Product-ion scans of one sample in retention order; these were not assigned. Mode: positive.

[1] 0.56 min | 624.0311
mz,intensity
475.9915,4
477.9874,6
540.0055,13
558.0156,5
622.0284,100

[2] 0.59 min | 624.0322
mz,intensity
393.9692,3
475.9926,3
477.9874,5
540.0049,14
558.0142,4
622.0285,100

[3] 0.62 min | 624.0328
mz,intensity
475.9922,3
477.9886,5
540.0051,12
558.0140,4
622.0289,100

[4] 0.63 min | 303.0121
mz,intensity
107.0607,12
108.0679,32
169.0613,9
185.0816,47
186.0895,100
187.0919,15
204.0312,18
206.0288,9
221.0576,37
223.0563,19

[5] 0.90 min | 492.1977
mz,intensity
172.0444,100
190.0548,85
208.0654,86
283.1324,67
284.0429,36
285.1277,96
301.1416,44
302.0511,59
303.1392,98
379.1134,45

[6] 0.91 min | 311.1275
mz,intensity
114.0913,25
152.0372,48
159.0611,22
170.0465,72
186.0229,14
188.0588,33
198.0434,100
206.0689,20
216.0536,91
234.0643,39

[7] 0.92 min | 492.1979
mz,intensity
172.0440,92
190.0554,96
208.0657,63
283.1320,81
284.0401,76
285.1273,100
302.0516,74
303.1382,55
379.1149,45
397.1262,51

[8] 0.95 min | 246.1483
mz,intensity
96.0826,13
114.0920,20
136.0734,94
142.0706,29
151.0751,100
152.0399,30
160.0822,23
170.0486,59
188.0582,37
206.0704,12

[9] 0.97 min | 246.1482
mz,intensity
114.0924,16
136.0732,100
142.0696,33
151.0758,53
152.0365,45
160.0801,19
170.0497,30
188.0580,31
189.0599,6
199.1153,8

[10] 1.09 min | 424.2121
mz,intensity
152.0383,7
170.0483,14
188.0576,5
198.0438,77
199.0459,6
216.0542,100
217.0569,9
234.0643,35
311.1266,25
329.1389,10

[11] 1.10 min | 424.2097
mz,intensity
152.0394,6
170.0486,7
188.0582,6
198.0437,100
199.0467,10
216.0541,96
217.0589,9
234.0642,39
311.1272,21
329.1376,10

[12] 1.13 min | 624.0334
mz,intensity
393.9698,4
475.9916,3
477.9880,6
540.0046,14
558.0155,5
622.0284,100

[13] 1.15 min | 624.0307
mz,intensity
393.9699,5
455.9855,4
475.9912,3
477.9879,7
540.0046,14
558.0142,5
622.0286,100

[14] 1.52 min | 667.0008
mz,intensity
322.9005,13
399.3491,13
404.2340,17
453.8514,16
536.8992,13
540.0063,17
558.0078,18
562.1342,18
622.0227,100
623.0259,24

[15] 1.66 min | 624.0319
mz,intensity
475.9925,3
477.9882,7
540.0053,13
558.0151,5
622.0289,100

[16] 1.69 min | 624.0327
mz,intensity
393.9696,3
475.9922,3
477.9878,5
540.0049,13
558.0144,5
622.0287,100

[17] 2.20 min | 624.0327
mz,intensity
393.9698,4
477.9879,5
540.0055,12
558.0159,5
622.0286,100

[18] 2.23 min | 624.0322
mz,intensity
393.9704,4
455.9869,3
475.9930,3
477.9869,5
540.0052,13
558.0139,4
622.0289,100

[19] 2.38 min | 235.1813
mz,intensity
87.1051,23
105.0701,20
131.0771,17
132.0811,19
134.0966,32
165.0098,14
182.1529,17
182.9102,21
205.0413,17
235.1796,100

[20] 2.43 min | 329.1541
mz,intensity
91.0556,22
114.0925,28
119.0481,48
130.9891,17
136.0752,100
146.0617,17
151.1061,19
183.0635,21
209.1107,16
233.1497,25

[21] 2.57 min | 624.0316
mz,intensity
393.9695,4
455.9863,4
475.9902,3
477.9890,6
540.0046,14
558.0154,5
622.0290,100

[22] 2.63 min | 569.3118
mz,intensity
120.0810,8
139.0421,6
185.0970,7
193.1304,6
201.0891,6
304.9654,6
323.1437,7
341.1776,6
468.6994,6
569.3138,100

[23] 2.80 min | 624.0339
mz,intensity
393.9691,3
475.9913,3
477.9879,5
540.0054,12
558.0148,3
622.0283,100

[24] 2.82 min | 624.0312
mz,intensity
393.9688,4
475.9912,4
477.9874,5
540.0047,14
558.0157,4
622.0288,100

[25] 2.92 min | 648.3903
mz,intensity
102.0703,46
124.0820,34
131.0764,49
133.0852,100
144.0779,33
155.1009,85
166.0895,44
177.1148,61
184.0774,49
645.0362,36

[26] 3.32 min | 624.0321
mz,intensity
393.9693,3
455.9867,3
477.9883,6
540.0051,16
558.0149,6
622.0288,100

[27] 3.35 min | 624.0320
mz,intensity
393.9706,3
475.9932,3
477.9886,6
540.0054,11
558.0142,5
622.0292,100

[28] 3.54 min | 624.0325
mz,intensity
393.9688,3
475.9930,3
477.9889,6
540.0042,12
558.0156,5
622.0283,100

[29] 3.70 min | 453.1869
mz,intensity
114.0999,10
139.0081,16
165.0482,13
177.0491,13
221.1090,9
221.1743,10
313.2093,14
371.1005,10
379.1157,10
453.1872,100

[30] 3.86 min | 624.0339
mz,intensity
393.9702,4
455.9859,4
475.9920,4
477.9886,6
540.0052,13
558.0165,5
622.0287,100

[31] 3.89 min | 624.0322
mz,intensity
393.9703,4
455.9853,3
475.9939,4
477.9888,6
540.0049,16
558.0141,5
622.0287,100

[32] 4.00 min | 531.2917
mz,intensity
133.0678,22
248.9186,15
262.9764,13
277.1416,100
277.1795,29
278.1434,36
307.1425,14
331.0674,13
337.1983,14
395.1582,13

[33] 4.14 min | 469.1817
mz,intensity
136.9345,16
148.8569,18
167.0666,16
184.0708,19
203.9944,17
223.0940,42
292.1357,18
418.0788,18
467.2589,18
469.1785,100

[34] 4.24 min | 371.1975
mz,intensity
159.0197,9
215.0821,52
216.0851,17
253.1325,12
255.1110,8
271.1445,100
272.1501,9
286.9799,7
353.1965,8
371.1957,60

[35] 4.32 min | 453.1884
mz,intensity
99.1067,12
132.0743,13
133.0677,19
221.0354,13
235.1341,20
247.0904,12
280.9275,13
291.1300,13
331.2074,21
453.1876,100

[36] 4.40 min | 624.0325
mz,intensity
455.9875,3
475.9925,3
477.9879,6
540.0045,13
558.0167,4
622.0289,100

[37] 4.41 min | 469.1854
mz,intensity
133.0653,100
134.0692,11
169.0456,19
185.8551,10
212.0646,12
237.1471,10
319.1128,44
433.7408,11
467.1776,10
469.1834,61

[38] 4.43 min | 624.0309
mz,intensity
475.9919,3
477.9880,5
540.0054,12
558.0153,4
622.0287,100

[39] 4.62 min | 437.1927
mz,intensity
127.9922,5
133.0681,5
192.0189,5
195.0691,7
207.0608,6
225.0471,6
243.8113,5
257.1011,5
331.2166,6
437.1932,100

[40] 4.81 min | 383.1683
mz,intensity
66.0692,5
175.0147,100
189.0255,5
205.1004,5
227.0486,6
231.0782,14
275.0676,18
331.1297,49
331.2176,6
343.1250,5

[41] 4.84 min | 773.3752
mz,intensity
175.0153,9
231.0768,4
275.0678,6
331.1308,100
332.1340,14
387.1930,73
388.1964,16

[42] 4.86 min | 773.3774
mz,intensity
175.0152,15
231.0783,5
275.0675,8
331.1302,100
332.1337,19
333.1370,3
387.1920,75
388.1948,18
389.1971,7

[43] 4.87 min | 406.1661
mz,intensity
175.0164,87
184.0730,17
227.0482,17
231.0778,25
236.9848,12
275.0675,21
331.1285,100
332.1340,19
333.1330,16
387.1950,34

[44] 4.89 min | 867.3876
mz,intensity
437.1911,39
438.1937,12
453.1676,100
454.1705,29
455.1672,17
456.1602,3

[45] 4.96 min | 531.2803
mz,intensity
107.0878,4
119.0876,100
120.0909,10
133.0669,16
135.0820,9
263.1303,9

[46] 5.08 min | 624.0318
mz,intensity
393.9684,4
477.9884,5
540.0037,15
558.0159,4
622.0291,100

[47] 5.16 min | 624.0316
mz,intensity
393.9698,3
455.9868,3
477.9893,5
540.0040,15
558.0151,5
622.0288,100

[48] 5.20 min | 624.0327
mz,intensity
393.9704,4
455.9861,3
475.9941,4
477.9875,6
540.0049,15
558.0155,5
622.0289,100
624.0353,4

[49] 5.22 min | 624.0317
mz,intensity
393.9695,4
475.9915,3
477.9878,5
540.0042,13
558.0143,4
622.0284,100
624.0341,4

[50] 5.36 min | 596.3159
mz,intensity
104.1116,17
184.0726,100
222.0883,43
238.0817,27
240.1000,22
268.0970,21
283.0110,23
297.1882,17
337.2696,18
340.1127,26

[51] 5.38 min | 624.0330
mz,intensity
393.9691,3
455.9860,3
475.9900,4
477.9878,6
540.0052,12
558.0165,5
622.0287,100

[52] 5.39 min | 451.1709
mz,intensity
163.1512,7
165.0274,8
175.0763,7
193.0807,10
282.2808,8
311.2521,8
313.1964,9
358.1126,8
422.3166,7
451.1689,100

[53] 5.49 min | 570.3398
mz,intensity
110.0722,8
123.0441,8
184.0732,100
184.1086,8
185.0797,10
209.1224,7
210.0847,18
239.0921,16
337.2017,10
473.1933,10

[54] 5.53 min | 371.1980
mz,intensity
107.0382,6
147.1138,6
175.0152,100
187.0113,6
229.0576,8
231.0783,23
259.0738,9
315.1345,50
316.1360,10
343.1029,6

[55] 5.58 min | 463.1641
mz,intensity
141.9567,17
177.0356,14
239.0436,16
253.1703,13
313.2022,13
325.2720,15
351.0374,57
352.0495,22
407.1032,100
432.3674,15

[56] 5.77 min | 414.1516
mz,intensity
105.0687,31
113.0628,11
133.0652,100
134.0676,14
211.0238,9
319.1928,14
331.2182,9
337.2031,36
354.2523,10
357.1505,10

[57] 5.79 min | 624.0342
mz,intensity
393.9688,3
455.9850,3
475.9910,3
477.9897,5
540.0050,14
558.0155,5
622.0287,100
624.0358,3

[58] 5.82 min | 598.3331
mz,intensity
125.0011,8
165.1554,6
184.0719,100
185.0767,13
222.0892,12
267.0830,7
282.1073,12
339.2861,10
340.1146,8
393.1771,7

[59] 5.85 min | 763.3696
mz,intensity
184.0730,100
185.0770,11
393.1786,83
394.1824,20
760.5826,5
761.5820,4

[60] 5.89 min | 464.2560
mz,intensity
109.1014,5
308.3299,100
309.3333,25
310.3368,7
330.3123,28
331.3172,7
344.3073,9
346.3063,4
348.3233,11
349.3350,4

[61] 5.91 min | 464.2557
mz,intensity
95.0879,9
109.0998,7
140.0650,7
308.3312,100
309.3338,37
330.3126,29
331.3144,12
348.3199,13
366.2855,6
464.2527,7

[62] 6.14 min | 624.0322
mz,intensity
455.9858,4
475.9943,3
477.9883,5
540.0057,13
558.0159,4
622.0290,100
624.0324,3

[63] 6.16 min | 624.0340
mz,intensity
393.9698,4
475.9918,4
477.9883,6
540.0054,14
558.0146,6
622.0289,100
624.0318,3

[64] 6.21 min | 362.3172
mz,intensity
95.0870,4
109.1017,3
123.1175,4
141.1271,8
169.1576,4
308.3298,48
309.3331,11
326.3405,100
327.3431,22

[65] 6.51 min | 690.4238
mz,intensity
184.0705,100
185.0743,7
321.1427,8
367.2771,25
421.2252,10
524.2395,8
552.2563,10
607.3759,8
622.0243,8
690.4233,15

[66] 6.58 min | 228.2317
mz,intensity
97.9937,12
98.9504,12
114.0935,11
128.9404,9
133.1066,11
141.0085,11
145.9297,15
148.0851,17
177.1020,10
228.2323,100

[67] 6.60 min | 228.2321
mz,intensity
77.0653,9
77.8894,8
99.9722,13
115.0894,9
160.1187,8
172.1091,8
184.0601,10
186.0611,9
189.1130,9
228.2331,100

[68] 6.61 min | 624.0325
mz,intensity
393.9708,4
475.9914,4
477.9885,6
540.0043,12
558.0162,4
622.0290,100

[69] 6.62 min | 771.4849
mz,intensity
184.0725,39
243.2033,4
341.3051,9
505.3531,4
570.8306,4
627.5232,5
628.5377,4
629.5421,6
630.5566,5
771.4850,100

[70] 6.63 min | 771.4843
mz,intensity
184.0731,31
190.0189,4
339.2831,5
341.3133,5
475.2334,4
523.0804,4
623.0356,4
627.5255,4
629.5394,9
771.4837,100

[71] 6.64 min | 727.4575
mz,intensity
184.0725,10
222.0868,6
263.2376,6
332.2293,4
337.2751,24
338.2693,9
339.2842,13
367.2051,4
447.2785,5
727.4598,100

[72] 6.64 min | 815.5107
mz,intensity
109.1051,3
124.9980,4
184.0736,100
185.0752,11
208.0041,4
273.2151,3
419.1807,4
629.5435,4
630.5481,5
815.5123,67

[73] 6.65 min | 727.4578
mz,intensity
107.0834,3
109.1009,4
135.1156,3
184.0741,6
292.2334,4
293.2435,4
337.2749,7
339.2894,4
392.2959,4
727.4578,100

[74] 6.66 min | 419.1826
mz,intensity
104.1074,6
131.0006,6
171.0634,7
213.0395,7
215.7714,6
285.1058,7
339.2152,13
341.1875,6
400.2758,6
419.1823,100

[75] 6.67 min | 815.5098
mz,intensity
109.1004,3
124.9997,4
184.0732,100
185.0734,8
186.0714,3
319.2644,3
629.5484,11
815.5118,49

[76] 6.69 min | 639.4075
mz,intensity
184.0737,3
223.0822,3
255.1223,2
293.2400,2
454.8222,2
470.1553,2
479.3632,2
542.9365,2
553.3059,2
639.4066,100

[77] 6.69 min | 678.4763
mz,intensity
133.0862,43
134.0936,28
163.1131,25
165.0892,23
177.1114,37
184.0744,79
247.2056,67
248.2094,44
291.2318,100
292.2380,22

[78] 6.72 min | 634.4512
mz,intensity
121.0661,27
133.0870,55
165.0921,38
177.1111,59
184.0713,33
221.1432,25
247.2084,100
291.2321,93
335.1190,30
617.4198,38

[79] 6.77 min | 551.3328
mz,intensity
170.0868,2
186.0802,2
199.0852,2
200.0941,2
274.1317,1
287.1320,3
465.2202,3
466.2300,1
504.3376,1
551.3338,100

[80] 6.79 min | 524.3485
mz,intensity
104.1032,15
124.9952,6
166.0591,3
184.0659,100
185.0678,9
258.0999,5
341.2896,8
506.3384,11
507.3412,3
524.3484,22

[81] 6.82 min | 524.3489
mz,intensity
104.1026,24
124.9947,5
166.0570,5
184.0658,100
185.0701,7
258.0959,3
341.2908,10
506.3392,5
507.3390,3
524.3480,19

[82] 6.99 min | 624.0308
mz,intensity
393.9694,4
415.9716,4
455.9857,4
475.9914,4
477.9882,6
540.0040,12
558.0142,5
622.0280,100

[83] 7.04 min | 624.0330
mz,intensity
455.9859,3
475.9922,4
477.9877,6
540.0051,16
558.0160,5
622.0287,100

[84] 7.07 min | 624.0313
mz,intensity
393.9697,4
475.9934,3
477.9892,6
540.0048,13
558.0147,4
622.0294,100

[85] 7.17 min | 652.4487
mz,intensity
110.0999,7
140.0660,6
184.0730,100
185.0751,8
242.1344,7
315.2705,6
467.3710,29
468.3751,10
469.3917,6
652.4554,7

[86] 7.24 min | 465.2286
mz,intensity
141.0509,3
298.8814,2
309.1147,10
334.1245,2
353.1046,3
389.1953,2
391.1523,3
409.1685,20
463.2955,3
465.2279,100

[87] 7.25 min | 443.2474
mz,intensity
175.0119,70
184.0728,8
189.0011,6
227.0417,6
231.0728,6
275.0639,12
331.1237,100
332.1308,20
387.1838,16
388.1839,8

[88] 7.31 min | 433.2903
mz,intensity
133.0652,8
162.9507,9
184.0723,10
303.1251,8
319.1968,11
321.2344,15
322.2501,10
359.2608,9
409.1982,10
433.2913,100

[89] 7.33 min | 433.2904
mz,intensity
124.9987,14
162.9456,14
184.0743,36
203.0217,12
277.1355,12
293.1329,10
321.2362,12
328.1512,10
339.2988,10
433.2909,100

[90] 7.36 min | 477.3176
mz,intensity
163.1462,9
181.0521,9
218.1518,9
224.0423,9
251.0935,9
275.7907,9
338.1559,8
339.2883,14
379.1816,8
477.3189,100

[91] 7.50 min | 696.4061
mz,intensity
125.0968,25
171.0996,31
173.0255,15
189.1126,19
227.1258,34
258.1382,14
267.2661,14
341.3000,16
511.3973,100
512.3978,55

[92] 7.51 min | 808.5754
mz,intensity
146.9806,17
184.0732,100
267.2646,4
603.5312,4
604.5310,3
625.5139,8
626.5128,7
749.5079,7
750.5124,4
808.5787,11

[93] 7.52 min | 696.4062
mz,intensity
123.1190,7
125.0964,9
171.1013,13
184.0721,33
189.1095,9
227.1269,17
258.1311,10
341.3021,8
511.3984,100
512.4001,49

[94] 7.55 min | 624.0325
mz,intensity
393.9691,3
413.9774,3
455.9841,3
475.9915,4
477.9882,7
540.0047,16
558.0150,6
622.0288,100
624.0319,3

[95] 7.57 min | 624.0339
mz,intensity
393.9707,5
413.9760,3
415.9722,3
455.9863,4
475.9923,3
477.9891,6
540.0054,15
558.0158,5
622.0285,100
624.0345,4

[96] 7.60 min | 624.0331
mz,intensity
393.9689,5
413.9755,3
475.9925,3
477.9888,6
540.0043,14
541.0077,3
558.0162,4
622.0289,100

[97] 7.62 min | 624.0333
mz,intensity
393.9704,4
413.9767,3
455.9868,3
477.9876,6
540.0060,16
558.0145,4
622.0290,100

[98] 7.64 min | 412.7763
mz,intensity
98.9841,31
124.9984,23
163.0154,23
184.0734,19
319.1916,56
323.2251,17
337.2054,100
338.2131,24
339.2213,30
355.2113,23

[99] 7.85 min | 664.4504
mz,intensity
98.9820,7
173.0935,6
184.0735,100
185.0735,6
264.2659,7
341.3089,9
481.3830,35
482.3919,12
612.2496,8
622.0360,12

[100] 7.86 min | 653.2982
mz,intensity
184.0735,23
337.0227,33
393.0837,44
523.1572,50
525.1749,32
579.2229,100
580.2401,16
597.2414,21
635.2866,18
653.3053,20

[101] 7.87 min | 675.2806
mz,intensity
133.0653,9
144.0722,6
184.0728,91
339.2256,6
413.7615,6
427.3350,6
461.2415,7
489.3474,9
495.3943,8
675.2788,100

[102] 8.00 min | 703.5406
mz,intensity
124.9998,9
135.1185,13
184.0728,100
313.2696,12
314.2740,9
339.2906,21
364.2548,17
425.2103,12
563.5414,9
565.5288,10

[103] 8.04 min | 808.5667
mz,intensity
146.9790,32
184.0699,100
185.0706,7
604.5220,6
605.5308,5
625.5039,16
626.5079,7
749.4922,18
750.4965,5
808.5644,28

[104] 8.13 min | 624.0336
mz,intensity
393.9689,4
455.9873,3
477.9868,5
540.0052,14
558.0161,4
622.0283,100

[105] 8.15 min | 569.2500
mz,intensity
129.0580,9
163.0775,8
184.0726,13
269.1038,8
306.7313,10
309.1867,14
314.0328,9
325.1012,8
366.3026,9
569.2494,100

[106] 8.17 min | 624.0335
mz,intensity
393.9695,5
413.9741,3
475.9913,4
477.9875,6
540.0053,14
558.0146,6
622.0287,100

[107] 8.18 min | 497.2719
mz,intensity
186.0128,9
213.9362,9
271.0641,9
295.0981,9
385.1412,14
394.7032,10
440.7184,9
441.2105,14
442.2126,13
497.2726,100

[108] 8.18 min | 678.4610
mz,intensity
109.1006,4
124.9973,4
184.0714,100
185.0761,3
341.3063,5
453.1399,3
495.3946,22
496.3995,12
678.4611,6

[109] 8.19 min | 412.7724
mz,intensity
163.0123,28
166.0617,15
181.0233,18
319.1903,67
321.2094,22
337.1988,100
338.2041,33
339.2134,16
355.2107,14
359.2384,14

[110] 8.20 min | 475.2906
mz,intensity
147.1152,5
175.0145,5
251.0435,100
252.0470,16
307.1047,89
308.1074,17
363.1672,72
364.1701,19
365.1678,6
419.2298,10

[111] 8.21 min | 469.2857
mz,intensity
151.0117,6
185.0761,6
199.1467,6
202.0436,6
339.1487,6
343.2194,45
343.2683,6
344.2245,11
432.2386,6
469.2868,100

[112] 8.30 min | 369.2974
mz,intensity
95.0857,8
118.9713,10
124.0892,10
133.1020,12
192.0160,10
247.1091,8
264.2802,9
315.1717,8
351.2358,8
369.2957,100

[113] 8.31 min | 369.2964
mz,intensity
140.9873,8
147.1183,9
174.9869,8
175.1473,11
197.0674,8
259.0168,8
265.0531,8
284.8457,9
321.0605,9
369.2951,100

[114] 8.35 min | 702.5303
mz,intensity
146.9810,16
184.0710,100
185.0739,13
191.1714,12
313.2704,14
339.2839,46
374.2314,10
517.3752,17
518.3729,10
563.5356,27

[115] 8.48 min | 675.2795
mz,intensity
125.0009,6
184.0728,70
185.0758,8
327.2516,3
337.2099,4
349.2752,4
351.2540,4
409.1742,5
410.1788,4
675.2797,100

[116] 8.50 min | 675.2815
mz,intensity
147.0821,2
184.0729,25
409.1740,4
410.1751,3
426.8054,2
471.1334,2
472.1227,2
620.5519,2
656.3087,3
675.2793,100

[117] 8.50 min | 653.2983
mz,intensity
181.0258,82
184.0742,33
313.1181,75
337.3018,39
367.1651,42
369.1794,100
541.1781,35
597.2368,63
598.2388,33
653.2974,82

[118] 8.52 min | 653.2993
mz,intensity
181.0247,58
184.0748,47
227.0438,30
283.1113,47
313.1192,59
367.1685,47
369.1805,100
369.2242,27
597.2328,69
653.2964,78

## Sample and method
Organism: Homo sapiens
Acquired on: maXis
Study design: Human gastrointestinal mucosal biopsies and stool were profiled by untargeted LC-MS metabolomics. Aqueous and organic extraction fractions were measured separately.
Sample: method: organic extract, maXis; material: gastrointestinal mucosal biopsy or stool
Study: Human dataset
Tags: Human, Gastrointestinal tract
MassIVE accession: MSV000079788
